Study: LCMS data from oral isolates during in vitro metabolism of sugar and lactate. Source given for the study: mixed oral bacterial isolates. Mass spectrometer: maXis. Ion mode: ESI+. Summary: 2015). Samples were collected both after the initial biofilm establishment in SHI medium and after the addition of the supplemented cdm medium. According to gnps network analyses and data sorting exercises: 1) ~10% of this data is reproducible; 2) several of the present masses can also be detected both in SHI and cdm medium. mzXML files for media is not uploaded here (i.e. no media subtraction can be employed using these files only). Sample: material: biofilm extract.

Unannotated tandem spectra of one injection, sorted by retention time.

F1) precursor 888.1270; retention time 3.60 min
267.113:100 644.009:54 622.026:23 645.027:21 676.787:15 133.983:14 520.972:14 489.514:13 229.991:13 268.114:13 269.116:13 635.033:12 479.971:11 200.935:10 309.145:10 392.831:10 639.112:10 589.350:9 661.815:9 644.326:9 723.966:9 854.919:9 617.952:9 265.141:8 740.981:8 692.005:7 265.215:7 885.232:7 402.942:6 794.855:6 270.083:6 664.762:6 269.093:6 633.740:6 634.787:5 636.930:5

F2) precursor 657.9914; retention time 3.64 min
641.003:100 356.992:81 241.137:80 292.986:65 316.927:65 634.136:64 393.881:63 641.499:63 448.948:60 635.148:58 656.210:57 637.960:56 572.580:54 640.930:52 652.153:52 379.406:51 419.263:51 455.814:51 602.026:51 508.797:47 623.049:46 415.977:43 562.184:41 527.835:40 533.856:40 609.079:38 407.091:36 474.983:36 632.093:32 576.224:30 608.426:30 654.407:30

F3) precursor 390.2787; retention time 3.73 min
360.007:100 288.980:99 340.951:96 369.008:94 338.999:93 354.942:93 231.091:89 151.022:87 302.975:87 355.974:87 318.019:84 331.203:83 338.003:83 381.001:83 384.798:83 275.847:81 349.143:81 229.958:77 377.965:77 343.108:74 349.020:73 305.245:71 360.109:71 348.961:70 234.139:69 275.698:69 343.204:69 363.273:69 388.286:69 272.906:67 341.006:67

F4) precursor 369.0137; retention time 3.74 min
338.991:100 276.992:62 329.005:62 327.976:60 269.933:58 293.190:57 254.002:56 360.016:56 367.144:56 188.089:55 249.978:54 97.970:52 339.989:51 108.042:50 247.931:50 349.995:50 285.136:49 103.995:48 283.073:48 313.949:48 347.085:48 121.102:47 246.922:47 301.086:47

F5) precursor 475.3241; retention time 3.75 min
475.323:100 452.556:12 359.188:12 294.900:12 457.864:12 359.890:11 207.089:11 239.135:10 409.049:10 341.204:10 409.250:10 239.012:9 183.014:9 245.124:9 344.979:9 271.937:9 303.090:8 317.068:8 387.191:8 250.856:8 235.096:8 387.249:8 340.000:8 168.061:7 267.111:7 436.665:7 269.119:7 429.277:7 433.941:6 283.073:6 417.960:6 440.103:5 213.054:5

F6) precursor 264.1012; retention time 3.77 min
264.100:100 136.006:25 177.026:17 159.044:17 242.012:16 191.029:15 103.054:15 247.251:14 200.062:14 222.063:14 160.053:14 245.142:13 163.040:12 234.157:12 149.040:12 227.031:12 228.082:12 117.028:12 225.110:12 208.018:12 120.079:11 239.040:11 101.948:11 138.055:11 242.939:11 129.051:10 154.065:10 114.928:10 153.068:10 213.060:9 262.136:9 195.035:9 191.888:7 203.119:7

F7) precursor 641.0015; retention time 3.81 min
641.002:100 602.021:50 373.975:23 622.031:20 309.999:19 528.924:19 266.994:18 336.362:18 463.006:18 504.126:17 405.955:17 248.981:16 565.052:16 624.003:16 562.005:16 353.186:16 414.938:16 454.103:15 555.954:15 289.975:15 309.947:14 605.754:14 186.985:14 394.960:14 603.024:14 249.937:14 451.909:14 475.976:14 518.970:14 540.012:14 637.986:13 548.145:12 513.016:12 589.934:12

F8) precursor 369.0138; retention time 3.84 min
247.933:100 338.997:91 329.004:77 344.133:61 260.913:60 352.042:60 348.652:55 313.952:55 346.986:55 237.025:53 287.280:50 352.767:50 229.920:48 148.120:45 234.937:45 248.024:45 349.069:45 203.920:45 221.047:45 320.987:45 100.967:44 347.999:44 358.008:43

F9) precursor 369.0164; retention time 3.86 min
349.008:100 247.928:84 282.872:74 340.007:74 343.167:70 111.046:65 254.996:65 192.984:63 358.005:63 270.119:62 288.131:62 289.979:62 328.939:62 333.241:62 125.988:62 255.104:60 308.925:58 342.021:58 348.426:57 367.099:55 316.948:54 339.010:54 357.967:54

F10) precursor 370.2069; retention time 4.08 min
348.998:100 358.002:95 307.935:40 329.972:39 250.125:33 338.003:33 214.900:33 295.006:33 333.969:33 344.170:33 270.008:32 339.211:32 290.942:31 332.942:31 359.969:29 173.125:28 191.987:28 190.974:27 342.235:27 350.289:26

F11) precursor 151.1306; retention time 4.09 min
135.104:100 134.094:47 151.131:47 136.108:18 107.069:11 124.075:7 132.002:7 110.974:7 108.086:7 78.065:6 136.060:6 118.068:6 88.013:5 132.083:5 132.900:5 142.015:5 116.991:5 149.119:5 127.090:4 120.077:4 148.106:4 134.939:4 135.974:3 145.985:3

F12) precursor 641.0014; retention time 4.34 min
641.002:100 602.011:39 567.434:32 481.956:29 256.999:27 564.063:26 622.018:24 415.510:23 597.674:23 258.149:23 351.967:21 582.595:21 407.999:21 582.002:21 633.038:21 333.935:18 515.905:18 436.457:17 577.859:17 494.931:17 580.997:17 448.998:17 637.955:16 549.068:16 228.963:15 393.967:15 407.071:15 594.783:15 599.929:15 474.909:14

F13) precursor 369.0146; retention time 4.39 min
227.061:100 158.042:76 333.954:74 250.003:70 332.874:69 270.970:68 226.969:66 260.998:65 350.010:65 362.219:65 167.956:63 308.998:63 344.879:62 357.993:62 367.095:62 339.992:59 262.206:58 319.056:58 366.135:58 186.968:56 203.914:56 271.921:56 306.889:56 348.058:55 348.996:55 120.970:54

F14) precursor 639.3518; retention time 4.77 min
582.020:100 602.028:99 409.874:87 374.969:86 598.409:62 414.951:61 576.908:60 415.965:58 337.118:57 411.990:57 622.024:54 518.019:53 606.454:53 482.162:52 549.870:52 603.012:52 261.077:51 602.364:51 197.128:50 416.074:50 453.993:50 561.998:50 583.004:50 602.063:50 499.698:49 541.994:49 571.923:48 597.966:48 522.021:46 330.996:45 555.945:45 539.989:43 121.027:42 479.993:42 336.891:41 379.108:41

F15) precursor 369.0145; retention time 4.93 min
337.999:100 247.934:93 140.141:67 358.106:67 339.006:61 348.006:59 348.998:57 278.095:56 161.135:55 286.896:55 142.982:53 369.015:53 268.916:51 303.142:51 107.966:50 183.955:50 237.113:50 246.922:50 313.802:50 347.034:50 318.001:49 358.015:48 178.888:47 266.890:47 330.931:45

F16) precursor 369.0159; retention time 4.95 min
338.994:100 288.983:93 247.940:86 349.004:78 296.936:71 331.079:71 337.995:71 271.970:70 324.837:70 302.996:66 328.998:66 366.136:66 154.087:64 156.010:64 274.163:64 322.681:62 327.997:62 329.950:62 261.137:61 307.960:61

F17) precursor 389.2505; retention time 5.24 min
355.947:100 389.245:89 267.010:72 254.015:71 359.998:70 132.055:66 117.956:65 120.994:62 152.982:62 271.934:62 353.025:62 338.995:61 292.979:56 253.093:51 280.114:50 387.093:49 181.094:48 266.013:47 329.221:46 339.989:45 387.206:45 239.849:44 347.924:44 351.930:44 352.262:44 152.001:43

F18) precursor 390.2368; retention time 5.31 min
390.233:100 188.143:91 152.058:90 351.004:84 273.156:82 388.275:81 349.004:77 132.078:76 339.012:68 131.929:64 173.120:63 328.990:63 185.098:59 270.096:59 371.927:56 371.978:55 229.099:53 342.338:52 360.005:52 367.015:52 184.076:50 197.134:50 311.958:50 387.912:50 347.052:49

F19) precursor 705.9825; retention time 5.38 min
644.008:100 705.976:28 602.010:17 644.996:16 631.692:12 188.922:11 582.048:10 592.121:10 396.187:9 441.958:9 622.007:9 629.513:9 451.050:9 568.568:9 644.537:9 591.724:8 634.441:8 613.424:8 279.874:8 602.906:8 396.904:8 646.109:7 517.996:7 603.018:7 537.993:7 666.189:7 609.006:6 614.755:6 604.108:6 519.124:5 562.019:5 507.213:5 511.998:5 600.007:5 624.027:5 453.107:4

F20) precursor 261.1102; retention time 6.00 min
197.976:100 224.976:99 196.921:95 248.005:92 179.944:82 117.073:81 202.119:81 259.151:80 232.880:78 237.992:78 173.932:76 230.151:74 236.989:68 127.007:65 221.056:65 235.044:58 167.003:51 254.974:46 199.974:43 246.813:38

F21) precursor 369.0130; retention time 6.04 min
339.994:100 194.980:90 355.967:75 320.993:74 270.970:72 339.666:72 293.970:71 318.992:71 329.990:71 348.994:68 350.006:68 234.934:67 329.109:66 301.747:65 247.927:64 339.002:64 326.975:63 363.846:63 209.024:61 329.774:61 205.960:60 320.964:60 317.998:59 341.234:54 353.264:54 177.125:53 258.952:53 262.084:53 315.091:53 367.204:53

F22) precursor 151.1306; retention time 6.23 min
135.104:100 134.097:44 151.132:38 120.081:12 136.107:10 106.061:9 142.830:7 131.998:7 119.072:6 123.030:6 108.080:5 122.100:5 123.061:5 117.071:5 135.043:4 121.091:4 99.950:4 104.050:4 149.118:4 96.032:4 136.950:4 146.083:4 105.072:4 147.020:4 115.049:3 96.081:3 134.957:3

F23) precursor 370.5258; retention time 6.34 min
339.001:100 358.013:64 309.942:51 276.988:45 329.992:45 330.992:43 339.373:40 331.957:39 330.725:38 236.992:36 262.155:36 350.014:35 252.944:34 354.732:34 338.680:33 351.206:33 194.044:32 313.386:32

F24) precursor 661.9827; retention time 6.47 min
659.982:100 661.983:23 640.998:21 619.170:18 587.110:16 542.026:16 562.005:14 211.992:14 254.923:14 556.921:13 550.837:13 620.161:13 405.983:12 477.958:12 455.211:12 590.181:12 484.060:12 359.856:11 469.094:11 531.137:11 598.297:11 472.228:11 448.185:11 619.948:11 341.197:10 446.909:10 452.870:10 594.012:10 608.966:10 541.989:10 608.156:10 406.814:10 517.000:10 582.053:10 287.142:10 649.995:9

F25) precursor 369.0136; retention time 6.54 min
331.945:100 269.132:93 224.988:87 229.925:77 295.101:75 132.078:74 232.939:72 367.274:72 339.001:69 344.141:68 348.017:68 266.978:67 290.945:67 310.960:66 359.248:66 281.942:63 316.994:63 171.954:62 239.184:62 350.001:62 335.702:61 352.935:61 269.184:60

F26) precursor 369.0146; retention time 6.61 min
338.999:100 207.064:60 247.935:56 248.906:54 328.001:54 336.948:54 293.112:52 313.940:51 333.674:51 143.995:49 340.002:49 328.997:49 350.140:48 367.207:48 289.095:46 207.952:45 160.988:43 290.928:41 312.897:41 348.999:41 100.969:40 163.038:40

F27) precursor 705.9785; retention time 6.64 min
644.008:100 662.030:16 659.998:16 135.003:15 218.921:15 647.007:15 665.989:15 687.964:14 455.151:14 676.183:14 478.220:14 215.148:13 641.504:13 535.931:12 555.152:12 220.925:12 285.072:12 403.145:11 617.072:11 288.990:11 650.112:11 443.198:10 521.262:10 415.198:10 582.007:10 602.021:10 559.145:10 552.206:9 523.104:9 668.168:9 595.254:9 680.889:9 270.976:8 622.026:8 688.909:8 624.033:8

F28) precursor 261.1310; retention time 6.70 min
261.129:100 193.003:21 106.957:20 219.092:18 259.138:18 193.917:18 96.927:17 225.161:14 237.021:14 223.054:12 230.946:9 134.941:8 217.986:8 187.878:8

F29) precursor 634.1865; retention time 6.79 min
634.183:100 575.165:37 518.141:32 576.179:21 632.184:17 586.647:15 632.222:14 603.165:13 592.184:13 612.867:12 516.150:12 592.257:12 604.178:12 565.904:12 116.057:11 543.987:11 262.913:11 207.001:10 545.028:10 550.458:10 590.145:10 449.399:10 519.528:10 545.176:10 331.210:10 522.986:10 547.577:10 619.140:9 326.917:9 595.108:9 201.969:9 317.061:9 393.012:9 593.177:9 546.113:8 580.973:8

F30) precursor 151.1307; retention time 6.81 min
135.104:100 134.096:27 151.130:21 136.109:12 120.079:11 132.006:6 148.111:5 118.066:4 113.026:3 92.056:3 121.025:3 106.070:3 139.059:3 133.091:3 110.977:3 119.071:3 139.964:3 112.011:2 121.084:2 103.052:2 138.089:2 108.075:2 107.069:2 122.095:1

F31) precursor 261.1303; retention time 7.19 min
261.130:100 118.941:13 220.931:12 180.947:12 219.134:11 256.948:11 208.972:11 144.919:10 174.989:10 138.961:10 122.971:9 197.014:9 165.981:9 247.172:8 197.973:7 179.968:7 236.943:7 259.244:6 169.108:6 201.020:5

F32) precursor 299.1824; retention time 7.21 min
299.182:100 283.026:5 232.935:5 266.211:5 240.226:5 265.255:4 257.246:4 213.043:4 238.966:4 158.927:4 211.023:4 176.940:4 151.149:4 235.243:4 180.134:4 235.102:4 157.108:4 275.255:3 247.238:3 223.132:3 273.252:3 163.142:3 239.231:3 258.946:3 281.217:2

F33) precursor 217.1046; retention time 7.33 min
217.104:100 129.971:13 182.963:13 114.095:11 140.981:11 159.090:11 147.110:9 128.983:8 148.996:8 158.022:7

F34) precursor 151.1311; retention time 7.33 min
135.104:100 134.096:22 151.132:22 136.107:16 120.082:11 108.892:4 110.000:3 91.051:3 132.002:3 149.016:3 135.127:3 147.018:3 137.116:3 132.087:3 117.056:3 118.062:2 119.074:2 92.054:2 136.130:2 149.084:2 148.108:2

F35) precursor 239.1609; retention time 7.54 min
239.161:100 163.078:16 141.021:14 164.949:13 163.147:13 127.004:12 169.095:12 130.978:12 179.960:12 136.030:12 207.115:12 193.956:11 178.968:11 146.919:10 151.076:10 155.111:10 135.103:9 235.099:8 163.030:8

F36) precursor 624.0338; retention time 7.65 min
622.029:100 540.005:10 558.015:6 475.992:5 477.989:5 393.971:4 624.029:3 455.987:3 331.953:2 541.006:2 415.972:2 351.958:2 413.975:2 290.925:2 353.956:1 269.937:1 289.942:1 457.985:1 125.990:1 395.967:1 245.930:1 411.981:1

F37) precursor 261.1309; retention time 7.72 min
261.131:100 259.166:33 222.183:23 197.089:16 242.929:15 230.106:15 239.040:14 183.070:14 194.930:13 217.989:13 243.137:12 158.972:12 162.921:11 199.944:11 223.179:11 235.124:11 236.946:11 220.116:11 141.956:10 220.932:10 238.948:9 188.936:8 215.002:8 215.981:8 247.896:8 130.885:7

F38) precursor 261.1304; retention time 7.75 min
261.129:100 107.087:12 219.092:12 214.935:11 222.188:11 205.021:11 211.116:11 215.978:10 219.962:10 122.105:10 234.953:10 259.164:10 221.150:10 241.885:9 196.938:9 243.209:9 240.908:9 105.074:8 251.115:8 214.125:7 240.192:7 259.285:7 203.105:6 224.907:6

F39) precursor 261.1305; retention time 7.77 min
261.130:100 115.928:14 203.031:14 117.934:14 130.894:12 159.040:12 222.143:11 153.056:11 244.853:10 237.955:10 222.177:10 112.961:9 192.937:9 216.962:9 233.105:9 182.105:9 141.016:8 217.945:8 175.917:7

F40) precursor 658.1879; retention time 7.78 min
616.171:100 617.173:58 557.154:29 618.176:25 622.018:14 558.170:13 614.156:13 559.173:12 614.168:11 255.123:11 282.049:11 434.427:11 294.845:11 371.010:10 241.137:10 638.056:10 656.145:10 295.105:10 572.145:10 572.447:10 609.822:9 626.223:9 648.697:9 596.950:9 615.921:9 231.040:9 294.091:9 498.983:9 325.110:9 548.560:9 560.068:9 598.035:9 620.132:9 430.413:8 639.158:8 655.197:8
